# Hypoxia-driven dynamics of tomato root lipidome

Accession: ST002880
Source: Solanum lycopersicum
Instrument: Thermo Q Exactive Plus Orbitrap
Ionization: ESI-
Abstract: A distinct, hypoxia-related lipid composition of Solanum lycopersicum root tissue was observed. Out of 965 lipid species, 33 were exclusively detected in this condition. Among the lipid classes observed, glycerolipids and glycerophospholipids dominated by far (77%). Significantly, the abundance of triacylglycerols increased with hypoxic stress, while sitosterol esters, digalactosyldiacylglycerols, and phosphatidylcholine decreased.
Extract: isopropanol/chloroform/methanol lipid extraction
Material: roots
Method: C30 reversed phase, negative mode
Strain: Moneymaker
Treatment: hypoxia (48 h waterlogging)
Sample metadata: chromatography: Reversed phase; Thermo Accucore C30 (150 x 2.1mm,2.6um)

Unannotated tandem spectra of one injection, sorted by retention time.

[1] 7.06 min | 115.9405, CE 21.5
strong (>30%): 99.9244
medium (5-30%): 69.9653

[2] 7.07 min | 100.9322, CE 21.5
strong (>30%): 100.9322
weak (<5%): 70.5414

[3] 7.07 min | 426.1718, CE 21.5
strong (>30%): 99.9243 115.9193 144.9223 381.1739
medium (5-30%): 100.9321
weak (<5%): 116.9273

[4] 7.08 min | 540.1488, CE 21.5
strong (>30%): 99.9243 199.8502 200.8583 381.1736
medium (5-30%): 116.9274 156.9591 158.9746 258.9004 481.0994
weak (<5%): 54.9232 74.0253 250.9323 423.0197 486.3293

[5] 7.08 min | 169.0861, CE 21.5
strong (>30%): 70.0451 125.0959 169.0861
medium (5-30%): 71.0488 83.0488 97.0642 125.0594
weak (<5%): 92.9972

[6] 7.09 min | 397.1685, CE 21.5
strong (>30%): 365.1786 397.1687
medium (5-30%): 115.9189
weak (<5%): 203.9287 326.7381

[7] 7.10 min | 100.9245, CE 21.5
strong (>30%): 100.9247
medium (5-30%): 70.7607

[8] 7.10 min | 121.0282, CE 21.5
strong (>30%): 121.0282
weak (<5%): 88.9287 94.0283 100.9237

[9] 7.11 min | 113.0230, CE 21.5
strong (>30%): 68.9942

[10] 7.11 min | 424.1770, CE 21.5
strong (>30%): 97.9299 142.9279 379.1796
medium (5-30%): 52.9979 98.9375 113.9250 240.2938 287.2126 416.9277

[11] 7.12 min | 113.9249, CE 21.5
strong (>30%): 68.9942 113.9249
medium (5-30%): 69.9976 97.9299
weak (<5%): 53.0060

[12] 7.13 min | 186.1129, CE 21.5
strong (>30%): 125.0959 186.1126
medium (5-30%): 142.8967 158.8920
weak (<5%): 62.9165 93.9132 99.9244 113.0594 113.0682 138.1733
